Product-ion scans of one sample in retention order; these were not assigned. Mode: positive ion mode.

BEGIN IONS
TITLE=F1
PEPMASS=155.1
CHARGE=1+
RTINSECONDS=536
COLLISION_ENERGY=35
108.0 33
109.2 4
137.0 15
138.0 100
END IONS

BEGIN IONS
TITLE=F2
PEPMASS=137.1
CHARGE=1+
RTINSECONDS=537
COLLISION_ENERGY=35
81.0 5
89.0 32
90.0 100
91.0 5
95.0 4
108.1 3
109.0 3
117.9 5
119.0 15
120.0 11
END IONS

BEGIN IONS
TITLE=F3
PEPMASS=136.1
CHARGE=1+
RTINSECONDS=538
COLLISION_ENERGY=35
89.0 100
90.0 37
117.9 10
119.0 14
END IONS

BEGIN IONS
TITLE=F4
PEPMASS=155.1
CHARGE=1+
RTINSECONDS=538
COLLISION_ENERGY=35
108.1 31
109.1 4
137.0 17
138.1 100
END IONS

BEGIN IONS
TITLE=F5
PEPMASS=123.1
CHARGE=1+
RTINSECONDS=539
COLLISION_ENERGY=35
76.0 100
81.1 5
95.0 9
105.1 4
END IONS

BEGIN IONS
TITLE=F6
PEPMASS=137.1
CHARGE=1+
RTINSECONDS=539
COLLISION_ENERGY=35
81.1 5
89.1 29
90.0 100
91.0 8
95.0 5
118.0 4
119.0 14
120.0 9
END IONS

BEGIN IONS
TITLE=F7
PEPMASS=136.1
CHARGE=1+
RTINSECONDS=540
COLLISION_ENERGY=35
89.0 100
90.0 35
118.0 10
119.1 12
END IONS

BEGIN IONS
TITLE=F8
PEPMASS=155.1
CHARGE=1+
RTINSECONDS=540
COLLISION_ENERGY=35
108.0 33
109.0 4
137.1 18
138.1 100
END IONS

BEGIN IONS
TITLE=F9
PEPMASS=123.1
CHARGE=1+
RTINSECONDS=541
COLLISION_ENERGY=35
76.0 100
81.0 5
95.0 9
105.0 4
END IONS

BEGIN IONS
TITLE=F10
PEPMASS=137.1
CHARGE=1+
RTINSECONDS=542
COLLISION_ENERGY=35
81.1 3
89.0 30
90.0 100
91.0 7
95.1 3
117.9 5
119.0 13
120.0 7
END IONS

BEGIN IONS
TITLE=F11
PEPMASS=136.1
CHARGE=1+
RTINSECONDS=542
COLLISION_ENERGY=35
89.0 100
90.0 35
108.1 3
118.0 9
119.0 14
END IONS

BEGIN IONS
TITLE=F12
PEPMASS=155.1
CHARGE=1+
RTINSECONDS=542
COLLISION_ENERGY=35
108.0 36
109.1 4
110.9 3
127.0 3
137.2 20
138.0 100
END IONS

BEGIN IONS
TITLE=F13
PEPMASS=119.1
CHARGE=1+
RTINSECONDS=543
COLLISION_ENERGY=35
59.9 5
72.1 9
73.0 7
74.9 23
90.0 22
91.1 5
100.9 14
102.0 100
END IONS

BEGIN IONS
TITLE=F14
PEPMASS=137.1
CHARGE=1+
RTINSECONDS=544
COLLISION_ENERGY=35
81.1 4
88.9 29
90.0 100
91.0 7
95.1 4
109.0 4
118.0 4
118.9 12
119.9 8
END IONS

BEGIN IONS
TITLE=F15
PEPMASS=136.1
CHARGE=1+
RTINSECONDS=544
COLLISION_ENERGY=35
89.0 100
90.0 33
108.0 3
117.9 10
119.0 13
END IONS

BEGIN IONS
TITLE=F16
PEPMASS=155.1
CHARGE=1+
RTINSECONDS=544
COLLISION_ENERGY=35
108.1 31
109.1 4
127.1 3
137.0 16
138.0 100
END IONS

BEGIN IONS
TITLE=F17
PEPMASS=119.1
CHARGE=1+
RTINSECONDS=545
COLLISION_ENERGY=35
59.9 4
71.9 11
73.0 8
75.0 24
90.1 21
91.0 5
101.0 16
102.0 100
END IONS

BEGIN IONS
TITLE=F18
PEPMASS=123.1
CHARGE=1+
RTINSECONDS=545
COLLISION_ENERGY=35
76.0 100
81.0 5
95.1 12
105.1 5
END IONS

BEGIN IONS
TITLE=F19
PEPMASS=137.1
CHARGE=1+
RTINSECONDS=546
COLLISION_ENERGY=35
81.1 5
89.1 33
90.0 100
91.0 7
95.0 5
108.0 3
109.0 4
117.9 4
118.9 13
120.0 8
END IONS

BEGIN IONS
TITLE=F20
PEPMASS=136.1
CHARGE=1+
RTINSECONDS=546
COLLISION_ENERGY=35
89.0 100
90.0 38
108.0 4
118.0 14
119.0 13
END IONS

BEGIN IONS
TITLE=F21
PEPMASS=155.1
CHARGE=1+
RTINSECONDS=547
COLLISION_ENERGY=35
108.0 32
109.1 5
111.0 3
127.1 3
137.0 18
138.0 100
END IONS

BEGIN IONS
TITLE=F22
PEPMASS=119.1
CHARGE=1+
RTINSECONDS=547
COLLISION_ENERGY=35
60.1 3
71.9 12
73.0 9
75.1 23
90.0 21
91.0 6
101.0 17
102.0 100
END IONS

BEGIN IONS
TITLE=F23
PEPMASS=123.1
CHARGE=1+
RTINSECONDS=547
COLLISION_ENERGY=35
76.0 100
81.0 6
95.0 13
105.0 5
END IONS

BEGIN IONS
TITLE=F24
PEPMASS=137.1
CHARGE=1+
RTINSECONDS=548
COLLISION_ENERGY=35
81.0 5
89.1 30
90.0 100
91.1 7
95.0 4
117.9 4
119.0 14
120.0 9
END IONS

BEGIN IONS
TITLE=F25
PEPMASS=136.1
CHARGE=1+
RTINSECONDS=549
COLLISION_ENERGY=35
89.0 100
90.0 34
108.0 4
117.9 11
119.0 12
END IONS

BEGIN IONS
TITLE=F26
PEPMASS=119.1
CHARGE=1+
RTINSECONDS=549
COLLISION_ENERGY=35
60.1 4
72.0 8
73.1 7
74.9 22
89.9 18
91.0 5
101.0 15
102.0 100
END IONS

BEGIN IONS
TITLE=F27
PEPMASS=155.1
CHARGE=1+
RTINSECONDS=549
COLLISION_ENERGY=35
108.0 32
109.2 4
110.9 4
127.1 4
137.0 19
138.1 100
END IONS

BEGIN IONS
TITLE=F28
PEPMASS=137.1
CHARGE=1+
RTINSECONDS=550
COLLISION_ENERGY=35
81.0 5
89.0 31
90.0 100
91.0 8
95.1 4
109.0 3
118.0 4
119.0 16
120.0 11
END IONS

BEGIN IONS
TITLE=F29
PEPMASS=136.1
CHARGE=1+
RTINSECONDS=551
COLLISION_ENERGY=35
89.0 100
90.1 36
108.1 4
118.0 11
119.0 12
END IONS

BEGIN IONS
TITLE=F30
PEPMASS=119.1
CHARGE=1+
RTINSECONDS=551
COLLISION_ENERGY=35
72.0 10
73.0 6
75.0 23
90.0 20
91.0 5
101.0 15
102.0 100
END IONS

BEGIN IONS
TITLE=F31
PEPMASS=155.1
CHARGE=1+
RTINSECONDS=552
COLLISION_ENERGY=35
108.1 32
109.1 5
127.1 4
137.0 18
138.0 100
END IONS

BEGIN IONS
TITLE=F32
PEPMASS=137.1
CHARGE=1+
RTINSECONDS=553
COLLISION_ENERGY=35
81.1 4
89.0 31
90.0 100
91.0 8
95.0 4
109.0 3
118.0 4
119.0 14
120.1 8
END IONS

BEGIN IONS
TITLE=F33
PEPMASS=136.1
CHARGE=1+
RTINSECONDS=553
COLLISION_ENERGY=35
89.0 100
90.0 36
108.0 4
118.0 11
119.0 13
END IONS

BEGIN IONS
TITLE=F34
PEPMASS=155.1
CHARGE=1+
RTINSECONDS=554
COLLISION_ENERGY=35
108.1 32
109.1 5
110.9 4
127.0 3
137.0 21
138.0 100
END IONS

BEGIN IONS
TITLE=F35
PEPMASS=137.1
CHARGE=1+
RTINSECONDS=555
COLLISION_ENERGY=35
81.0 5
89.0 29
90.1 100
91.0 7
95.1 5
109.0 4
118.0 5
119.0 15
120.1 9
END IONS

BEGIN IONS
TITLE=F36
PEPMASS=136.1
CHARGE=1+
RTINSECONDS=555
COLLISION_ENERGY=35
89.0 100
90.0 33
108.1 3
117.9 9
119.0 13
END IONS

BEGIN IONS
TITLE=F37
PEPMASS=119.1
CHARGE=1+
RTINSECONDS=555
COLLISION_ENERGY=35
59.9 4
72.0 10
73.0 6
74.9 24
90.0 21
91.0 6
101.0 15
102.0 100
END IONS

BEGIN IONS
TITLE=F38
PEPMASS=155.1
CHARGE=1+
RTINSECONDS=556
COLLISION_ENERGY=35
108.0 31
109.1 5
127.1 3
137.0 19
138.0 100
END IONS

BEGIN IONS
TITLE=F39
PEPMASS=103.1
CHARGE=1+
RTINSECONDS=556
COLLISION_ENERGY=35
59.9 100
75.0 4
81.9 19
84.9 53
86.0 8
90.7 17
END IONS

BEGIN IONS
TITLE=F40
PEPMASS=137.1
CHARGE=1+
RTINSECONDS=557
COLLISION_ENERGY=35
81.1 4
89.0 32
90.0 100
91.0 7
95.1 4
109.0 3
118.0 5
119.0 14
119.9 9
END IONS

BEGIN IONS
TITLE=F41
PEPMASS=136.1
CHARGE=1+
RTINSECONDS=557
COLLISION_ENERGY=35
89.0 100
90.0 32
108.0 3
117.9 11
119.0 12
END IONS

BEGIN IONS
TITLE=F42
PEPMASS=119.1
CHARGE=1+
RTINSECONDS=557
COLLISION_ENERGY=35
60.0 5
72.0 11
73.1 7
75.0 24
90.0 20
91.0 6
101.0 17
102.1 100
END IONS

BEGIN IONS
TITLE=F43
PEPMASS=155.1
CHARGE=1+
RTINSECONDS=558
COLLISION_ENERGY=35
108.1 31
109.1 5
110.8 4
127.1 3
137.0 21
138.0 100
END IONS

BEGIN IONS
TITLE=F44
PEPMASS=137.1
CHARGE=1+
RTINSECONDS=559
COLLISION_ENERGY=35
81.1 4
89.0 32
90.0 100
91.1 6
95.0 5
109.0 4
118.0 4
119.0 14
120.1 10
END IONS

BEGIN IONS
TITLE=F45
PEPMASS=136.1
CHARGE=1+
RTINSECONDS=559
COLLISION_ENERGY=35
89.0 100
90.0 34
108.1 4
117.9 13
119.1 13
END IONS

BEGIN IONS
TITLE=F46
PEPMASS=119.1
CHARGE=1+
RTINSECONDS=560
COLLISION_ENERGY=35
59.9 4
72.0 10
73.0 6
74.9 25
90.0 22
91.0 6
100.9 15
102.0 100
END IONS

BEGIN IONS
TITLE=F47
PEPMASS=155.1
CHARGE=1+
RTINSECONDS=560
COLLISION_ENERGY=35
108.1 32
109.1 6
111.1 3
127.0 4
137.0 21
138.0 100
END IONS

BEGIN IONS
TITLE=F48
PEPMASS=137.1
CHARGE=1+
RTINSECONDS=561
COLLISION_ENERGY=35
81.1 4
89.0 30
90.0 100
91.0 8
95.0 4
109.1 3
117.9 4
119.0 16
120.0 8
END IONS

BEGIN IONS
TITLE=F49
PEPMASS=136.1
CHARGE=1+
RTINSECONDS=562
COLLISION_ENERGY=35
89.0 100
90.0 34
108.1 3
117.9 11
119.0 13
END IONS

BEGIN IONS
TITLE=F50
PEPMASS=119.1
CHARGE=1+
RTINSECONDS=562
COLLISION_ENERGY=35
60.0 4
72.0 10
73.0 7
75.0 23
90.1 21
91.0 6
101.0 14
102.0 100
END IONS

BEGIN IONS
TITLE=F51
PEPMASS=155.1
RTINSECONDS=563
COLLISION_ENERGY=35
108.0 34
109.1 6
110.9 4
127.0 5
137.1 25
138.1 100
END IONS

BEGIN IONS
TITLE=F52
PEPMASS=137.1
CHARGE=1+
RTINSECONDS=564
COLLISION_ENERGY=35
81.0 6
89.1 34
90.0 100
91.0 6
95.0 5
109.0 4
117.9 6
119.0 16
120.1 9
END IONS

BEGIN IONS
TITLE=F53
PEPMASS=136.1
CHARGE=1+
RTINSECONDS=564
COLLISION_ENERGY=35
89.0 100
90.0 36
117.9 11
119.0 11
END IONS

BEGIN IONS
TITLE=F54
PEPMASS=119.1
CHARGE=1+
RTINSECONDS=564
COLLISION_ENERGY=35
59.9 5
72.0 11
73.0 6
75.0 26
90.0 21
91.1 6
101.1 20
102.0 100
END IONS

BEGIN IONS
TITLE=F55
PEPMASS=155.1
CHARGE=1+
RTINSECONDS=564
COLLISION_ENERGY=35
108.0 30
109.1 5
127.0 3
137.1 21
138.0 100
END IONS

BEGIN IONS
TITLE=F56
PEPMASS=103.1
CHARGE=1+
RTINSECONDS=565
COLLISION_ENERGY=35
59.9 100
74.0 5
75.1 4
81.9 22
84.9 57
86.0 9
90.7 15
END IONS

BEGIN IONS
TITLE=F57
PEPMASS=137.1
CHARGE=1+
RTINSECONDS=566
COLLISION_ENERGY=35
81.0 6
89.0 31
90.0 100
91.1 7
95.2 6
108.0 3
109.0 4
118.0 5
119.0 15
120.0 10
END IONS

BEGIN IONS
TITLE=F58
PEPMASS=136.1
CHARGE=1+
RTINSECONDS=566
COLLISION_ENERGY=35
89.0 100
90.0 34
108.0 4
117.9 13
119.0 13
END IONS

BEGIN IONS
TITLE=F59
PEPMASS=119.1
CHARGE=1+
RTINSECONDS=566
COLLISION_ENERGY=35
59.9 4
72.0 9
73.1 6
74.9 26
90.0 19
91.1 5
100.9 13
102.0 100
END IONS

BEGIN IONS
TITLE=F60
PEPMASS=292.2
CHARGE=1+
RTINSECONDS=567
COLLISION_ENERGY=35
107.1 9
173.1 11
236.2 5
250.2 8
257.0 6
263.4 6
264.2 5
274.3 28
275.1 100
277.3 8
END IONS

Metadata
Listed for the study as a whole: Medicago truncatula, blank sample
Instrument: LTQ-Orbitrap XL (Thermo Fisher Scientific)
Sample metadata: organism: Medicago truncatula; treatment: 13C-labeled; tissue: shoot; cultivar: Jemalong A17
Project: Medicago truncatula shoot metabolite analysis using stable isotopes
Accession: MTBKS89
